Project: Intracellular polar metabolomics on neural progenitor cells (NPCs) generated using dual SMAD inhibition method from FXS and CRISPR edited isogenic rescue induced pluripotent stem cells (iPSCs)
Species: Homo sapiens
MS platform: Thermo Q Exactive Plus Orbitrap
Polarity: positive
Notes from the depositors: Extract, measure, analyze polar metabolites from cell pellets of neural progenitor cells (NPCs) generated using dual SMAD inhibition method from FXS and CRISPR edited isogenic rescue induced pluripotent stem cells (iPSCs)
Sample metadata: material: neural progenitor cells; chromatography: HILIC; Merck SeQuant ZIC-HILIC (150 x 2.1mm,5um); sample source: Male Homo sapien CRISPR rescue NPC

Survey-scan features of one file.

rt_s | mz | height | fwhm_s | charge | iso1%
571 | 185.165 | 6.2e4 | 27 | - | -
571 | 359.936 | 5.9e4 | 19 | - | -
571 | 75.056 | 5.1e4 | 40 | - | -
572 | 299.970 | 2.4e5 | 24 | - | -
572 | 429.278 | 5.0e4 | 36 | - | -
574 | 203.006 | 1.8e5 | 341 | - | -
574 | 335.073 | 9.5e4 | 10 | - | -
574 | 439.902 | 9.1e4 | 24 | - | -
574 | 461.884 | 4.4e4 | 14 | - | -
575 | 379.936 | 1.9e5 | 20 | - | -
575 | 502.944 | 6.0e4 | 11 | - | -
575 | 100.040 | 4.7e4 | 11 | - | -
575 | 88.040 | 3.8e4 | 17 | - | -
576 | 118.091 | 1.2e5 | 396 | - | -
576 | 118.082 | 1.1e5 | 32 | - | -
576 | 212.105 | 7.0e4 | 14 | - | -
576 | 256.927 | 4.7e4 | 22 | - | -
576 | 268.117 | 4.4e4 | 10 | - | -
576 | 298.096 | 3.8e4 | 10 | - | -
578 | 91.055 | 1.3e5 | 24 | - | -
578 | 401.918 | 9.3e4 | 23 | - | -
578 | 89.060 | 5.4e4 | 16 | - | -
578 | 154.050 | 4.1e4 | 20 | - | -
579 | 459.902 | 1.1e5 | 16 | - | -
579 | 416.860 | 8.6e4 | 14 | - | -
579 | 519.869 | 7.8e4 | 11 | - | -
579 | 215.094 | 5.1e4 | 23 | - | -
579 | 275.934 | 5.0e4 | 6 | - | -
581 | 336.894 | 1.6e5 | 20 | - | -
581 | 319.072 | 1.2e5 | 10 | - | -
581 | 396.860 | 8.0e4 | 22 | - | -
581 | 134.027 | 6.0e4 | 9 | - | -
581 | 160.042 | 5.6e4 | 11 | - | -
581 | 156.138 | 5.1e4 | 39 | - | -
581 | 163.098 | 5.1e4 | 11 | - | -
581 | 134.045 | 5.0e4 | 9 | - | -
581 | 122.060 | 4.1e4 | 30 | - | -
582 | 136.067 | 6.1e4 | 59 | - | -
582 | 74.099 | 5.4e4 | 13 | - | -
582 | 129.055 | 4.8e4 | 10 | - | -
582 | 120.081 | 4.6e4 | 17 | - | -
584 | 204.123 | 9.7e4 | 24 | - | -
584 | 152.082 | 6.1e4 | 170 | - | -
584 | 132.115 | 5.2e4 | 14 | - | -
584 | 75.057 | 4.1e4 | 9 | - | -
585 | 239.106 | 3.3e5 | 24 | - | -
585 | 154.086 | 2.8e5 | 33 | - | -
585 | 198.079 | 1.8e5 | 7 | - | -
585 | 118.082 | 1.1e5 | 55 | - | -
585 | 118.083 | 1.1e5 | 19 | - | -
585 | 230.140 | 9.8e4 | 171 | - | -
585 | 200.092 | 6.5e4 | 33 | - | -
585 | 263.081 | 5.4e4 | 23 | - | -
585 | 347.149 | 4.7e4 | 7 | - | -
585 | 210.133 | 3.9e4 | 10 | - | -
585 | 116.143 | 3.9e4 | 14 | - | -
585 | 230.102 | 3.4e4 | 6 | - | -
587 | 348.069 | 5.6e4 | 37 | - | -
587 | 202.107 | 5.4e4 | 63 | - | -
587 | 150.091 | 5.1e4 | 11 | - | -
588 | 316.894 | 1.1e5 | 26 | - | -
588 | 277.061 | 6.5e4 | 46 | - | -
588 | 357.933 | 5.1e4 | 19 | - | -
588 | 178.072 | 4.2e4 | 23 | - | -
589 | 150.077 | 1.5e5 | 36 | - | -
589 | 358.876 | 5.6e4 | 16 | - | -
589 | 418.842 | 5.5e4 | 11 | - | -
589 | 200.139 | 5.1e4 | 19 | - | -
589 | 389.131 | 4.8e4 | 10 | - | -
589 | 268.089 | 4.6e4 | 22 | - | -
589 | 172.133 | 4.0e4 | 14 | - | -
591 | 75.094 | 7.2e4 | 53 | - | -
592 | 104.112 | 7.0e4 | 22 | - | -
592 | 240.142 | 4.8e4 | 20 | - | -
592 | 104.073 | 4.5e4 | 16 | - | -
592 | 278.247 | 4.4e4 | 32 | - | -
594 | 218.128 | 7.9e4 | 56 | - | -
594 | 150.112 | 5.9e4 | 42 | - | -
594 | 74.095 | 5.6e4 | 13 | - | -
594 | 160.061 | 4.3e4 | 17 | - | -
594 | 196.144 | 3.9e4 | 11 | - | -
595 | 178.105 | 1.4e5 | 27 | - | -
595 | 127.058 | 1.2e5 | 37 | - | -
595 | 589.044 | 7.6e4 | 10 | - | -
595 | 567.062 | 5.9e4 | 9 | - | -
595 | 347.149 | 4.8e4 | 9 | - | -
595 | 128.143 | 4.8e4 | 10 | - | -
597 | 627.948 | 6.9e4 | 14 | - | -
597 | 206.102 | 5.8e4 | 19 | - | -
597 | 195.132 | 5.5e4 | 27 | - | -
597 | 253.147 | 5.5e4 | 39 | - | -
597 | 182.084 | 5.1e4 | 24 | - | -
597 | 186.016 | 5.1e4 | 9 | - | -
597 | 708.511 | 4.3e4 | 10 | - | -
598 | 584.088 | 3.3e5 | 11 | 1 | 25
598 | 234.133 | 1.0e5 | 24 | - | -
598 | 212.105 | 8.4e4 | 9 | - | -
598 | 205.154 | 7.3e4 | 11 | - | -
598 | 129.055 | 6.0e4 | 30 | - | -
598 | 190.134 | 5.3e4 | 24 | - | -
